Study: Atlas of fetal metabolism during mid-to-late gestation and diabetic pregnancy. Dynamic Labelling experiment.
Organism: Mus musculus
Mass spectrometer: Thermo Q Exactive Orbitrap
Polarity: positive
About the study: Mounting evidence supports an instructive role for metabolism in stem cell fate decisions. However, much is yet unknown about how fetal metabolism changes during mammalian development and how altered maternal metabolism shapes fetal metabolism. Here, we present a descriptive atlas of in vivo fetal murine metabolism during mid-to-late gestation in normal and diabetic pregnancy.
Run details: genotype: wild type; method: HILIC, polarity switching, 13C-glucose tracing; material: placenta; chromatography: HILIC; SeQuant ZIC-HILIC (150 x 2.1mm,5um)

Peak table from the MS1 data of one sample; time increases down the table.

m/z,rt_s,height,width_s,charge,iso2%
226.904,821,1.7e4,115,-,-
290.883,821,8.3e3,86,-,-
164.920,821,5.8e3,149,-,-
362.022,824,9.3e3,82,-,-
264.888,824,4.6e3,122,-,-
202.885,824,4.3e3,122,-,-
136.112,824,3.2e3,139,-,-
178.986,824,3.1e3,33,-,-
406.221,824,2.9e3,36,-,-
340.881,827,1.6e4,146,-,-
104.118,827,8.9e3,23,-,-
466.827,827,4.0e3,30,-,-
398.873,827,3.1e3,36,-,-
274.909,831,3.8e4,155,-,-
380.873,831,8.2e3,66,-,-
266.896,831,7.3e3,129,-,-
146.925,831,5.6e3,225,-,-
476.850,831,4.2e3,242,-,-
104.079,831,4.0e3,16,-,-
103.087,831,4.0e3,36,-,-
423.960,831,3.8e3,26,-,-
182.084,831,3.7e3,20,-,-
104.136,831,3.4e3,23,-,-
110.105,834,4.2e3,239,-,-
446.844,834,4.2e3,69,-,-
392.286,834,4.1e3,115,-,-
502.803,834,4.0e3,86,-,-
318.899,834,3.9e3,43,-,-
242.878,834,3.7e3,33,-,-
104.110,837,7.2e4,30,-,-
95.061,837,6.4e4,99,1,-
104.100,837,1.6e4,16,-,-
296.051,837,1.4e4,242,-,-
104.096,837,1.3e4,20,-,-
151.625,837,9.9e3,20,-,-
266.914,837,7.5e3,215,-,-
356.855,837,4.6e3,69,-,-
398.839,837,4.3e3,40,-,-
452.320,837,3.7e3,73,-,-
98.984,837,3.0e3,43,-,-
104.102,840,1.8e4,33,-,-
104.114,840,1.2e4,33,-,-
104.117,840,8.4e3,17,-,-
244.932,840,8.3e3,228,-,-
357.988,840,7.2e3,115,-,-
128.082,840,5.0e3,582,-,-
99.081,840,4.5e3,79,-,-
338.894,840,2.8e3,43,-,-
129.957,847,5.6e3,149,-,-
124.937,847,4.3e3,159,-,-
445.118,847,3.4e3,53,-,-
432.279,847,2.7e3,39,-,-
112.108,850,9.3e3,155,-,-
370.185,850,3.3e3,139,-,-
97.040,850,3.2e3,59,-,-
227.127,850,2.5e3,30,-,-
230.916,854,5.2e3,209,-,-
332.867,854,4.7e3,112,-,-
148.116,854,4.0e3,56,-,-
166.086,854,2.8e3,43,-,-
114.119,857,3.5e3,126,-,-
96.045,857,3.0e3,23,-,-
209.154,861,3.3e3,90,-,-
133.086,861,2.9e3,37,-,-
112.109,864,8.4e3,93,-,-
268.162,864,5.9e3,17,-,-
194.078,864,5.1e3,50,-,-
247.178,864,4.9e3,20,-,-
238.179,864,4.4e3,373,-,-
266.966,864,3.2e3,80,-,-
194.997,864,2.6e3,23,-,-
212.081,867,1.4e4,43,-,-
123.594,867,8.4e3,23,-,-
229.154,867,3.1e3,13,-,-
255.231,867,2.7e3,76,-,-
111.092,867,2.7e3,16,-,-
136.087,867,2.7e3,33,-,-
156.980,867,2.5e3,23,-,-
144.113,870,5.7e4,20,1,-
404.174,870,2.9e4,40,1,-
211.116,870,2.1e4,23,-,-
400.222,870,2.0e4,27,-,-
172.108,870,1.5e4,23,-,-
233.098,870,8.5e3,20,-,-
112.076,870,7.0e3,16,-,-
126.103,870,6.1e3,46,-,-
233.124,870,5.2e3,20,-,-
87.044,870,3.2e3,80,-,-
167.143,870,3.1e3,20,-,-
179.106,870,2.8e3,30,-,-
113.119,870,2.2e3,63,-,-
190.131,874,3.3e4,23,-,-
251.159,874,3.0e4,23,-,-
213.094,874,2.4e4,36,-,-
257.180,874,1.5e4,26,-,-
202.933,874,4.7e3,179,-,-
292.875,874,4.6e3,53,-,-
292.035,874,4.1e3,53,-,-
709.931,874,3.8e3,23,-,-
102.128,874,3.7e3,307,-,-
218.936,874,3.5e3,77,-,-
240.170,874,3.4e3,33,-,-
300.201,874,3.1e3,27,-,-
240.918,874,3.0e3,40,-,-
200.201,874,3.0e3,110,-,-
153.066,874,3.0e3,30,-,-
151.050,874,2.6e3,27,-,-
223.096,874,2.5e3,16,-,-
134.117,874,2.5e3,17,-,-
253.166,877,5.3e3,23,-,-
199.144,877,3.0e3,37,-,-
147.076,881,3.5e3,86,-,-
204.922,881,3.0e3,77,-,-
280.263,881,2.8e3,23,-,-
250.999,881,2.7e3,133,-,-
194.137,881,2.4e3,39,-,-
265.111,884,7.7e3,37,-,-
140.959,884,5.1e3,219,-,-
130.032,884,3.1e3,173,-,-
126.055,887,3.1e3,26,-,-
115.087,887,3.1e3,33,-,-
188.128,887,2.9e3,67,-,-
95.061,890,5.7e4,23,-,-
294.205,890,3.1e3,26,-,-
280.161,890,2.7e3,53,-,-
252.163,894,1.8e4,33,2,-
212.080,894,1.4e4,20,-,-
112.116,894,7.2e3,66,-,-
122.071,894,5.4e3,53,-,-
192.123,894,4.4e3,33,-,-
199.132,894,2.5e3,47,-,-
137.071,897,3.5e3,46,-,-
72.045,897,3.4e3,20,-,-
376.016,897,3.3e3,40,-,-
231.134,897,3.3e3,83,-,-
139.086,897,2.7e3,33,-,-
88.022,900,3.1e3,140,-,-
466.827,900,3.1e3,149,-,-
283.282,900,2.1e3,27,-,-
392.286,903,2.8e3,47,-,-
151.075,903,2.7e3,47,-,-
126.053,903,2.7e3,47,-,-
300.201,903,2.7e3,27,-,-
112.076,907,6.6e3,23,-,-
164.128,907,4.6e3,24,-,-
103.087,907,2.5e3,43,-,-
105.070,911,2.6e3,37,-,-
439.839,911,2.4e3,24,-,-
130.958,914,2.7e3,40,-,-
81.045,914,2.6e3,67,-,-
95.061,917,6.3e4,53,-,-
304.899,917,5.6e3,262,-,-
111.092,917,3.5e3,106,-,-
228.006,917,3.4e3,203,-,-
225.184,917,3.3e3,23,-,-
120.056,917,3.1e3,110,-,-
191.164,917,3.0e3,96,-,-
212.067,917,2.9e3,20,-,-
353.919,917,2.8e3,20,-,-
402.014,917,2.5e3,30,-,-
156.110,921,3.0e3,50,-,-
171.120,921,2.4e3,13,-,-
240.122,927,2.8e3,23,-,-
264.889,927,2.7e3,20,-,-
136.021,930,4.2e4,93,-,-
376.900,930,3.7e3,34,-,-
140.107,930,3.4e3,206,-,-
194.137,930,3.3e3,17,-,-
160.967,930,2.9e3,40,-,-
166.086,930,2.8e3,56,-,-
280.263,930,2.8e3,33,-,-
244.945,930,2.6e3,30,-,-
112.076,934,6.0e3,23,-,-
454.869,934,4.8e3,517,-,-
214.983,934,3.2e3,93,-,-
253.179,934,2.9e3,27,-,-
115.050,934,2.5e3,80,-,-
223.168,937,3.6e3,176,-,-
152.070,937,3.2e3,40,-,-
156.980,937,3.1e3,50,-,-
156.974,937,2.9e3,60,-,-
240.170,937,2.8e3,50,-,-
157.988,937,2.8e3,40,-,-
241.216,937,2.6e3,36,-,-
460.821,940,5.4e3,337,-,-
421.172,940,4.8e3,478,-,-
72.045,940,3.2e3,93,-,-
200.184,940,3.0e3,40,-,-
232.040,940,2.8e3,120,-,-
162.076,940,2.6e3,23,-,-
154.044,944,5.2e3,777,-,-
130.123,944,2.8e3,43,-,-
369.022,944,2.7e3,40,-,-
212.081,947,1.5e4,110,-,-
172.169,947,4.0e3,163,-,-
376.890,947,3.6e3,116,-,-
392.286,947,2.9e3,26,-,-
108.045,947,2.3e3,26,-,-
120.102,950,3.9e3,37,-,-
422.837,950,3.2e3,53,-,-
201.123,950,2.3e3,20,-,-
112.076,954,6.8e3,50,-,-
137.071,954,3.3e3,56,-,-
129.957,954,3.3e3,63,-,-
388.253,954,3.1e3,241,-,-
147.076,954,2.8e3,23,-,-
663.966,954,2.8e3,53,-,-
177.102,957,1.8e4,66,-,-
322.878,957,4.2e3,393,-,-
388.188,957,2.8e3,27,-,-
117.960,957,2.5e3,26,-,-
199.144,960,2.7e3,23,-,-
567.978,960,2.7e3,13,-,-
244.190,960,2.5e3,30,-,-
124.112,963,4.5e3,432,-,-
255.231,963,3.4e3,34,-,-
571.950,963,3.0e3,63,-,-
234.089,967,4.4e3,130,-,-
163.116,967,4.1e3,170,-,-
151.086,967,3.0e3,27,-,-
371.314,967,2.6e3,43,-,-
402.015,967,2.5e3,17,-,-
210.113,967,2.5e3,53,-,-
200.128,970,3.4e3,179,-,-
502.803,970,2.8e3,70,-,-
463.145,970,2.6e3,34,-,-
207.174,970,2.2e3,27,-,-
212.060,974,4.0e3,67,-,-
149.096,974,3.0e3,27,-,-
133.097,974,2.6e3,47,-,-
195.982,974,2.5e3,27,-,-
112.116,977,6.2e3,57,-,-
112.115,977,5.1e3,43,-,-
156.149,977,3.2e3,143,-,-
145.097,980,2.9e3,27,-,-
126.053,980,2.8e3,50,-,-
170.081,980,2.3e3,33,-,-
292.035,984,4.0e3,50,-,-
197.117,984,3.2e3,140,-,-
399.143,984,2.4e3,20,-,-
316.187,987,5.0e3,301,-,-
212.117,987,3.6e3,47,-,-
186.185,987,3.2e3,146,-,-
97.040,987,3.0e3,56,-,-
215.016,987,2.9e3,23,-,-
130.065,990,3.2e3,30,-,-
244.132,990,2.7e3,30,-,-
266.966,990,2.6e3,60,-,-
294.055,990,2.6e3,47,-,-
213.148,990,2.5e3,57,-,-
100.112,994,3.7e4,73,-,-
188.128,994,3.7e3,106,-,-
406.221,994,2.8e3,39,-,-
151.075,994,2.8e3,89,-,-
418.892,994,2.7e3,53,-,-
188.092,994,2.6e3,23,-,-
252.144,997,2.9e3,23,-,-
567.979,997,2.8e3,16,-,-
151.050,997,2.5e3,30,-,-
299.257,1000,2.9e3,33,-,-
171.120,1000,2.6e3,66,-,-
137.059,1000,2.5e3,36,-,-
156.990,1003,3.7e3,209,-,-
206.943,1003,3.0e3,50,-,-
98.072,1003,2.7e3,73,-,-
300.201,1003,2.6e3,47,-,-
193.002,1007,5.3e3,738,-,-
195.138,1007,3.5e3,143,-,-
209.154,1007,3.5e3,60,-,-
141.102,1007,3.0e3,116,-,-
191.164,1010,3.0e3,46,-,-
392.286,1010,2.9e3,53,-,-
166.086,1010,2.5e3,30,-,-
95.061,1013,5.7e4,16,-,-
398.873,1013,3.9e3,251,-,-
322.904,1013,3.1e3,56,-,-
153.066,1013,3.0e3,43,-,-
216.095,1013,3.0e3,33,-,-
110.105,1013,2.9e3,56,-,-
96.089,1013,2.5e3,36,-,-
136.021,1017,4.3e4,102,-,-
112.076,1017,7.5e3,66,-,-
112.108,1017,6.6e3,244,-,-
110.097,1017,4.1e3,23,-,-
199.144,1017,3.0e3,23,-,-
212.081,1020,1.6e4,73,-,-
255.097,1020,8.7e3,50,-,-
225.184,1020,3.2e3,96,-,-
139.086,1020,3.1e3,16,-,-
102.013,1023,5.4e4,149,-,-
123.055,1023,2.8e4,89,-,-
202.068,1023,6.6e3,409,-,-
212.062,1023,5.4e3,99,-,-
300.909,1023,2.9e3,33,-,-
149.096,1023,2.7e3,26,-,-
178.035,1023,2.6e3,46,-,-
114.119,1023,2.5e3,26,-,-
452.320,1027,3.8e3,198,-,-
121.966,1027,3.6e3,69,-,-
87.044,1027,3.5e3,50,-,-
187.096,1027,3.5e3,183,-,-
214.179,1027,3.1e3,133,-,-
567.978,1027,3.0e3,13,-,-
212.072,1030,4.4e3,59,-,-
496.868,1033,2.7e3,83,-,-
298.914,1033,2.6e3,13,-,-
353.920,1037,3.5e3,46,-,-
439.840,1037,3.4e3,36,-,-
240.170,1037,3.3e3,23,-,-
151.086,1037,3.0e3,50,-,-
572.825,1037,3.0e3,40,-,-
375.936,1040,1.4e4,470,-,-
444.845,1040,5.7e3,438,-,-
382.844,1040,3.5e3,66,-,-
126.054,1040,2.9e3,60,-,-
422.863,1043,9.9e3,543,-,-
346.981,1043,3.3e3,30,-,-
290.917,1043,3.1e3,40,-,-
155.081,1043,2.9e3,30,-,-
167.143,1043,2.8e3,53,-,-
112.116,1046,5.9e3,36,-,-
312.944,1046,3.9e3,36,-,-
224.127,1046,3.3e3,30,-,-
313.932,1046,2.6e3,30,-,-
159.065,1046,2.4e3,27,-,-
690.793,1050,6.3e3,377,-,-
171.101,1050,3.8e3,176,-,-
255.231,1050,3.6e3,82,-,-
252.143,1050,2.9e3,23,-,-
131.081,1050,2.9e3,30,-,-
105.070,1050,2.8e3,56,-,-
98.072,1050,2.3e3,23,-,-
102.013,1053,6.6e4,43,-,-
266.966,1053,2.8e3,46,-,-
110.097,1053,2.6e3,26,-,-
276.932,1053,2.4e3,23,-,-
95.061,1056,6.2e4,46,-,-
145.019,1056,3.5e4,136,-,-
161.050,1056,4.8e3,444,-,-
199.144,1056,2.9e3,26,-,-
312.899,1060,6.9e3,427,-,-
234.089,1060,5.1e3,115,-,-
126.054,1060,3.1e3,33,-,-
315.079,1060,2.7e3,20,-,-
158.027,1060,2.4e3,20,-,-
170.092,1060,2.3e3,66,-,-
112.116,1063,5.2e3,86,-,-
168.102,1063,3.2e3,172,-,-
151.075,1063,3.0e3,23,-,-
87.044,1066,3.1e3,16,-,-
160.967,1066,2.7e3,39,-,-
132.077,1069,3.8e3,13,-,-
133.086,1069,3.2e3,106,-,-
206.943,1069,3.1e3,125,-,-
130.032,1069,3.0e3,53,-,-
313.933,1073,3.4e3,49,-,-
103.087,1073,2.9e3,69,-,-
352.937,1073,2.7e3,43,-,-
188.092,1073,2.6e3,26,-,-
392.286,1073,2.4e3,23,-,-
810.738,1076,3.6e3,40,-,-
93.070,1076,3.4e3,36,-,-
213.184,1076,3.3e3,49,-,-
438.840,1079,1.2e4,563,-,-
354.909,1079,4.2e3,242,-,-
115.050,1079,3.6e3,82,-,-
209.154,1079,3.5e3,108,-,-
344.886,1079,3.4e3,115,-,-
188.128,1079,3.4e3,62,-,-
201.112,1079,2.8e3,62,-,-
102.013,1083,7.2e4,23,-,-
297.925,1083,7.0e3,457,-,-
212.063,1083,4.5e3,29,-,-
177.127,1083,3.7e3,421,-,-
410.017,1083,3.3e3,16,-,-
151.050,1083,3.2e3,30,-,-
261.159,1083,3.1e3,26,-,-
113.109,1083,3.0e3,95,-,-
229.143,1083,2.7e3,92,-,-
334.960,1083,2.7e3,26,-,-
137.060,1083,2.6e3,33,-,-
353.920,1086,3.1e3,30,-,-
175.000,1086,2.7e3,23,-,-
332.184,1089,3.2e3,99,-,-
356.890,1089,3.2e3,36,-,-
145.019,1092,3.8e4,23,-,-
206.067,1092,4.4e3,592,-,-
152.070,1092,3.4e3,79,-,-
149.096,1092,2.8e3,30,-,-
129.127,1096,3.5e3,248,-,-
182.117,1096,2.7e3,39,-,-
571.950,1096,2.4e3,26,-,-
212.080,1099,1.9e4,121,-,-
112.109,1099,4.1e3,42,-,-
231.134,1099,3.6e3,141,-,-
317.996,1099,2.9e3,23,-,-
141.127,1099,2.7e3,29,-,-
136.112,1099,2.6e3,56,-,-
199.133,1099,2.6e3,49,-,-
375.903,1102,8.8e3,483,-,-
